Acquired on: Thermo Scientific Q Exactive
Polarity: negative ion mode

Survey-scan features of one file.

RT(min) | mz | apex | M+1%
2.71 | 100.933 | 1.5e5 | -
2.71 | 215.014 | 1.5e5 | -
2.71 | 163.896 | 9.7e4 | -
2.71 | 165.894 | 6.3e4 | -
2.72 | 110.975 | 4.0e5 | -
2.72 | 715.608 | 3.7e5 | 66
2.72 | 255.104 | 3.6e5 | -
2.72 | 116.928 | 3.5e5 | -
2.72 | 597.367 | 3.5e5 | 14
2.72 | 401.290 | 3.4e5 | -
2.72 | 253.075 | 2.4e5 | -
2.72 | 722.597 | 2.2e5 | -
2.72 | 301.023 | 2.1e5 | -
2.72 | 400.306 | 1.9e5 | -
2.72 | 100.737 | 1.8e5 | -
2.72 | 522.173 | 1.4e5 | -
2.72 | 454.170 | 1.3e5 | -
2.72 | 421.333 | 1.3e5 | -
2.72 | 361.051 | 5.3e4 | -
2.72 | 117.928 | 4.9e4 | -
2.73 | 115.920 | 3.7e5 | -
2.73 | 694.567 | 3.7e5 | -
2.73 | 569.335 | 3.3e5 | -
2.73 | 688.580 | 3.2e5 | -
2.73 | 167.851 | 2.5e5 | -
2.73 | 219.175 | 1.3e5 | -
2.73 | 791.550 | 1.3e5 | -
2.73 | 515.431 | 1.3e5 | -
2.73 | 393.526 | 1.2e5 | -
2.73 | 111.008 | 1.1e5 | -
2.73 | 390.205 | 6.5e4 | -
2.74 | 146.966 | 4.3e5 | -
2.74 | 373.260 | 2.7e5 | 34
2.74 | 456.168 | 1.9e5 | -
2.74 | 415.305 | 1.4e5 | -
2.74 | 497.126 | 1.1e5 | -
2.74 | 72.255 | 4.9e4 | -
2.74 | 225.032 | 3.5e5 | -
2.74 | 169.849 | 3.3e5 | -
2.74 | 666.535 | 2.9e5 | -
2.74 | 269.248 | 2.6e5 | -
2.74 | 164.035 | 2.3e5 | -
2.74 | 74.990 | 1.7e5 | -
2.74 | 405.312 | 1.3e5 | -
2.74 | 393.028 | 1.3e5 | -
2.74 | 481.122 | 1.3e5 | -
2.74 | 223.920 | 1.0e5 | -
2.74 | 365.023 | 6.0e4 | -
2.74 | 92.021 | 5.9e4 | -
2.74 | 224.917 | 4.6e4 | -
2.75 | 487.399 | 3.3e5 | -
2.75 | 372.275 | 3.0e5 | -
2.75 | 267.090 | 2.7e5 | -
2.75 | 300.080 | 1.9e5 | -
2.75 | 75.145 | 1.7e5 | -
2.75 | 333.091 | 1.7e5 | -
2.75 | 480.126 | 1.6e5 | -
2.75 | 80.893 | 1.3e5 | -
2.75 | 92.050 | 1.3e5 | -
2.75 | 451.306 | 1.1e5 | -
2.75 | 226.031 | 9.1e4 | -
2.75 | 97.450 | 5.8e4 | -
2.75 | 100.869 | 4.5e4 | -
2.76 | 511.219 | 3.0e5 | -
2.76 | 297.243 | 2.8e5 | -
2.76 | 429.194 | 2.7e5 | -
2.76 | 407.256 | 2.4e5 | -
2.76 | 371.280 | 2.3e5 | -
2.76 | 227.022 | 2.0e5 | -
2.76 | 375.024 | 1.7e5 | -
2.76 | 510.223 | 1.2e5 | -
2.76 | 85.999 | 1.1e5 | -
2.76 | 242.066 | 6.0e4 | -
2.77 | 461.348 | 2.4e5 | -
2.77 | 771.504 | 2.3e5 | 57
2.77 | 148.906 | 1.9e5 | -
2.77 | 156.001 | 1.5e5 | -
2.77 | 145.050 | 1.5e5 | -
2.77 | 434.275 | 1.4e5 | -
2.77 | 205.867 | 1.1e5 | -
2.77 | 250.002 | 9.1e4 | -
2.77 | 78.941 | 9.1e4 | -
2.77 | 315.064 | 4.7e4 | -
2.77 | 347.243 | 4.2e4 | -
2.78 | 743.473 | 3.5e5 | 32
2.78 | 265.074 | 3.4e5 | -
2.78 | 476.191 | 2.6e5 | 28
2.78 | 376.270 | 2.2e5 | -
2.78 | 443.223 | 1.9e5 | -
2.78 | 137.986 | 1.6e5 | -
2.78 | 751.459 | 1.4e5 | -
2.78 | 203.868 | 1.3e5 | -
2.78 | 115.939 | 1.1e5 | -
2.78 | 365.468 | 9.0e4 | -
2.78 | 473.545 | 8.6e4 | -
2.78 | 361.478 | 5.2e4 | -
2.78 | 246.007 | 4.9e4 | -
2.79 | 457.186 | 1.9e5 | 29
2.79 | 493.122 | 1.7e5 | -
2.79 | 495.120 | 1.5e5 | -
2.79 | 134.865 | 1.1e5 | -
2.79 | 248.973 | 9.6e4 | -
2.79 | 317.054 | 7.5e4 | -
2.80 | 470.242 | 2.5e5 | 23
2.80 | 333.228 | 2.2e5 | -
2.80 | 459.202 | 1.1e5 | -
2.80 | 149.060 | 1.1e5 | -
2.80 | 171.847 | 9.9e4 | -
2.80 | 133.066 | 9.8e4 | -
2.80 | 472.888 | 9.3e4 | -
2.80 | 109.040 | 9.0e4 | -
2.80 | 316.057 | 8.5e4 | -
2.80 | 462.350 | 8.0e4 | -
2.80 | 92.050 | 7.8e4 | -
2.80 | 275.036 | 7.4e4 | -
2.80 | 241.217 | 7.0e4 | -
2.80 | 409.254 | 5.4e4 | -
2.81 | 132.867 | 1.7e5 | -
2.81 | 163.076 | 1.5e5 | -
2.81 | 409.272 | 1.4e5 | -
2.81 | 166.014 | 1.2e5 | -
2.81 | 167.836 | 1.0e5 | -
2.81 | 199.134 | 9.3e4 | -
2.81 | 134.866 | 9.3e4 | -
2.81 | 211.786 | 8.1e4 | -
2.81 | 269.088 | 7.8e4 | -
2.81 | 178.815 | 7.5e4 | -
2.81 | 136.991 | 7.0e4 | -
2.81 | 176.071 | 5.5e4 | -
2.81 | 97.040 | 5.4e4 | -
2.81 | 300.029 | 5.3e4 | -
2.81 | 191.107 | 5.2e4 | -
2.82 | 445.186 | 2.4e5 | -
2.82 | 210.931 | 1.9e5 | -
2.82 | 165.055 | 1.8e5 | -
2.82 | 421.154 | 1.5e5 | -
2.82 | 403.269 | 1.2e5 | -
2.82 | 373.295 | 1.0e5 | -
2.82 | 250.981 | 9.4e4 | -
2.82 | 224.165 | 8.6e4 | -
2.82 | 242.176 | 7.5e4 | -
2.82 | 285.065 | 7.4e4 | -
2.82 | 213.784 | 6.6e4 | -
2.82 | 203.082 | 6.1e4 | -
2.82 | 257.236 | 5.4e4 | -
2.82 | 489.170 | 5.2e4 | -
2.82 | 74.989 | 5.1e4 | -
2.82 | 132.929 | 4.9e4 | -
2.82 | 209.934 | 4.7e4 | -
2.82 | 141.067 | 4.5e4 | -
2.82 | 185.118 | 4.3e4 | -
2.83 | 76.970 | 4.5e5 | -
2.83 | 146.908 | 3.7e5 | -
2.83 | 280.127 | 1.2e5 | -
2.83 | 145.050 | 1.1e5 | -
2.83 | 130.931 | 7.6e4 | -
2.83 | 176.817 | 6.8e4 | -
2.83 | 334.231 | 6.1e4 | -
2.83 | 132.081 | 6.0e4 | -
2.83 | 487.172 | 5.3e4 | -
2.83 | 186.077 | 5.1e4 | -
2.83 | 121.004 | 5.1e4 | -
2.83 | 293.175 | 4.9e4 | -
2.83 | 385.045 | 4.8e4 | -
2.83 | 433.011 | 4.7e4 | -
2.83 | 452.173 | 4.6e4 | -
2.83 | 254.961 | 4.2e4 | -
2.84 | 101.024 | 4.0e5 | -
2.84 | 301.005 | 1.5e5 | -
2.84 | 118.030 | 1.1e5 | -
2.84 | 196.025 | 1.1e5 | -
2.84 | 436.291 | 9.2e4 | -
2.84 | 99.926 | 7.1e4 | -
2.84 | 209.067 | 7.1e4 | -
2.84 | 211.134 | 5.3e4 | -
2.84 | 213.088 | 4.7e4 | -
2.85 | 417.052 | 4.0e5 | -
2.85 | 448.174 | 1.4e5 | -
2.85 | 255.364 | 1.3e5 | -
2.85 | 385.178 | 9.3e4 | -
2.85 | 299.259 | 8.9e4 | -
2.85 | 136.048 | 7.0e4 | -
2.85 | 138.056 | 6.4e4 | -
2.85 | 318.167 | 6.3e4 | -
2.85 | 144.066 | 6.3e4 | -
2.85 | 235.181 | 5.7e4 | -
2.85 | 213.149 | 5.7e4 | -
2.85 | 114.019 | 5.5e4 | -
2.85 | 446.189 | 5.5e4 | -
2.85 | 378.053 | 5.1e4 | -
2.85 | 286.911 | 4.6e4 | -
2.85 | 246.981 | 4.3e4 | -
2.85 | 161.108 | 4.1e4 | -
2.86 | 142.087 | 3.5e5 | 10
2.86 | 118.918 | 8.1e4 | -
2.86 | 213.015 | 6.1e4 | -
2.86 | 107.050 | 5.3e4 | -
2.86 | 454.051 | 5.1e4 | -
2.86 | 200.092 | 4.9e4 | -
2.86 | 250.144 | 4.9e4 | -
